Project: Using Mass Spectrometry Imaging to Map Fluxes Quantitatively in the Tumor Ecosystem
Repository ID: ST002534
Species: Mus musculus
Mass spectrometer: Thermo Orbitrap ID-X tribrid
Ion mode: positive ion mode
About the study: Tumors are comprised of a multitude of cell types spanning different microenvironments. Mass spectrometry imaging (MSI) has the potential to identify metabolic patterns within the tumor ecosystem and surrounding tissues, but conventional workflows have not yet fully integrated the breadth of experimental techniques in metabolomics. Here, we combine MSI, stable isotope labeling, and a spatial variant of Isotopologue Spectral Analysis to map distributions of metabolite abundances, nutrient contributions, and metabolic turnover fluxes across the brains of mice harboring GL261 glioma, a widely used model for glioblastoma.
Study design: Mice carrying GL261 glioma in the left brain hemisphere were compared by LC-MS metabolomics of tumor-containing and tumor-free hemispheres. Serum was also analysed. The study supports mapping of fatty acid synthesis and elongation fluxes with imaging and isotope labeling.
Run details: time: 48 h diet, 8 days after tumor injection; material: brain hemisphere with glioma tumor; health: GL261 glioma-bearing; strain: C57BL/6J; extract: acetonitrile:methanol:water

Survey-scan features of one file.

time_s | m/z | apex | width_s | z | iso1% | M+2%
35 | 122.096 | 1.6e5 | 9 | 1 | 6 | -
37 | 212.095 | 3.6e5 | 8 | 1 | 6 | 3
37 | 91.029 | 1.9e5 | 18 | 1 | 4 | -
37 | 81.045 | 1.9e5 | 14 | 1 | 4 | -
37 | 144.982 | 7.7e4 | 8 | - | - | -
39 | 79.042 | 1.3e5 | 16 | - | - | -
39 | 890.638 | 7.9e4 | 7 | - | - | -
41 | 766.559 | 3.5e5 | 7 | 1 | 45 | -
41 | 884.543 | 3.5e5 | 10 | 1 | 55 | -
41 | 92.949 | 1.6e5 | 9 | - | - | -
41 | 577.519 | 1.2e5 | 7 | - | - | -
41 | 627.535 | 9.4e4 | 9 | - | - | -
42 | 836.543 | 3.5e6 | 10 | 1 | 54 | 12
42 | 788.544 | 4.1e5 | 10 | 1 | 45 | -
42 | 790.559 | 3.5e5 | 10 | 1 | 52 | -
42 | 812.544 | 3.2e5 | 10 | 1 | 60 | -
42 | 440.268 | 1.9e5 | 8 | - | - | -
42 | 834.528 | 1.5e5 | 10 | 1 | 59 | 94
42 | 840.575 | 1.4e5 | 9 | 1 | 58 | -
42 | 880.512 | 1.2e5 | 10 | 1 | 64 | -
42 | 762.528 | 9.6e4 | 15 | 1 | 45 | -
44 | 662.572 | 2.0e5 | 8 | - | - | -
44 | 876.559 | 1.7e5 | 7 | 1 | 42 | -
44 | 566.550 | 1.2e5 | 8 | - | - | -
44 | 660.556 | 1.1e5 | 7 | - | - | -
46 | 760.585 | 4.3e7 | 13 | 1 | 46 | 10
46 | 782.569 | 1.4e7 | 13 | 1 | 46 | 10
46 | 806.569 | 1.4e7 | 12 | 1 | 51 | -
46 | 810.600 | 9.6e6 | 12 | 1 | 52 | 13
46 | 788.616 | 7.0e6 | 12 | 1 | 50 | 13
46 | 786.601 | 5.2e6 | 13 | 1 | 50 | -
46 | 834.601 | 5.2e6 | 12 | 1 | 58 | 11
46 | 832.585 | 3.2e6 | 12 | 1 | 56 | -
46 | 427.378 | 2.6e6 | 10 | 1 | 28 | 3
46 | 792.554 | 2.6e6 | 7 | 1 | 41 | 13
46 | 764.523 | 1.7e6 | 8 | 1 | 46 | 29
46 | 768.554 | 1.3e6 | 8 | 1 | 46 | 12
46 | 444.405 | 1.1e6 | 10 | 1 | 36 | -
46 | 776.559 | 1.1e6 | 7 | 1 | 48 | 26
46 | 748.528 | 1.1e6 | 10 | 1 | 62 | -
46 | 750.543 | 6.4e5 | 8 | 1 | 54 | -
46 | 680.481 | 6.2e5 | 7 | 1 | 48 | -
46 | 774.543 | 6.2e5 | 10 | 1 | 58 | -
46 | 790.538 | 6.1e5 | 8 | 1 | 30 | -
46 | 86.952 | 6.0e5 | 12 | - | - | -
46 | 89.618 | 5.3e5 | 12 | - | - | -
46 | 752.559 | 5.1e5 | 10 | 1 | 65 | -
46 | 724.528 | 4.8e5 | 7 | 1 | 30 | 15
46 | 838.631 | 4.2e5 | 12 | 1 | 45 | 17
46 | 740.523 | 4.1e5 | 8 | 1 | 40 | -
46 | 746.570 | 3.9e5 | 12 | 1 | 51 | 19
46 | 663.454 | 3.9e5 | 7 | 1 | 61 | -
46 | 728.559 | 3.8e5 | 8 | 1 | 32 | -
46 | 878.569 | 3.6e5 | 10 | 1 | 41 | -
46 | 90.066 | 3.5e5 | 10 | - | - | -
46 | 744.554 | 3.2e5 | 8 | 1 | 62 | -
46 | 854.569 | 3.2e5 | 10 | 1 | 74 | 27
46 | 814.632 | 3.1e5 | 12 | 1 | 43 | -
46 | 173.478 | 2.9e5 | 7 | - | - | -
46 | 796.585 | 2.7e5 | 10 | 1 | 34 | -
46 | 718.538 | 2.7e5 | 8 | 1 | 22 | -
46 | 87.624 | 2.6e5 | 12 | - | - | -
46 | 89.730 | 2.5e5 | 12 | - | - | -
46 | 830.569 | 2.3e5 | 12 | 1 | 57 | -
46 | 87.063 | 2.3e5 | 12 | - | - | -
46 | 730.539 | 2.0e5 | 12 | - | - | -
46 | 813.612 | 1.9e5 | 13 | - | - | -
46 | 768.590 | 1.9e5 | 18 | 1 | 74 | -
46 | 744.591 | 1.8e5 | 12 | 1 | 63 | -
46 | 860.616 | 1.8e5 | 10 | 1 | 44 | -
46 | 780.590 | 1.8e5 | 8 | 1 | 36 | -
46 | 87.400 | 1.7e5 | 12 | - | - | -
46 | 90.178 | 1.7e5 | 10 | - | - | -
46 | 702.544 | 1.6e5 | 10 | 1 | 41 | -
46 | 92.733 | 1.6e5 | 10 | - | - | -
46 | 84.732 | 1.4e5 | 10 | - | - | -
46 | 816.646 | 1.4e5 | 13 | 1 | 41 | -
46 | 720.554 | 1.3e5 | 12 | - | - | -
46 | 87.735 | 1.3e5 | 10 | - | - | -
46 | 820.585 | 1.3e5 | 8 | 1 | 43 | -
46 | 730.574 | 1.2e5 | 15 | - | - | -
46 | 766.574 | 1.2e5 | 10 | - | - | -
46 | 793.594 | 1.2e5 | 8 | - | - | -
46 | 818.606 | 1.2e5 | 10 | - | - | -
46 | 721.558 | 1.1e5 | 8 | - | - | -
46 | 859.604 | 1.1e5 | 7 | - | - | -
46 | 840.553 | 1.0e5 | 8 | 1 | 59 | -
46 | 858.600 | 9.8e4 | 8 | - | - | -
46 | 731.578 | 9.6e4 | 18 | - | - | -
46 | 87.511 | 9.1e4 | 8 | - | - | -
46 | 772.585 | 8.8e4 | 13 | - | - | -
46 | 89.954 | 8.7e4 | 5 | - | - | -
46 | 800.661 | 8.5e4 | 8 | - | - | -
46 | 756.590 | 8.2e4 | 10 | - | - | -
46 | 488.394 | 8.0e4 | 10 | - | - | -
46 | 203.128 | 8.0e4 | 10 | - | - | -
46 | 92.845 | 7.9e4 | 5 | - | - | -
46 | 315.253 | 7.9e4 | 8 | - | - | -
46 | 882.600 | 7.6e4 | 13 | - | - | -
47 | 734.570 | 9.4e6 | 13 | 1 | 44 | 11
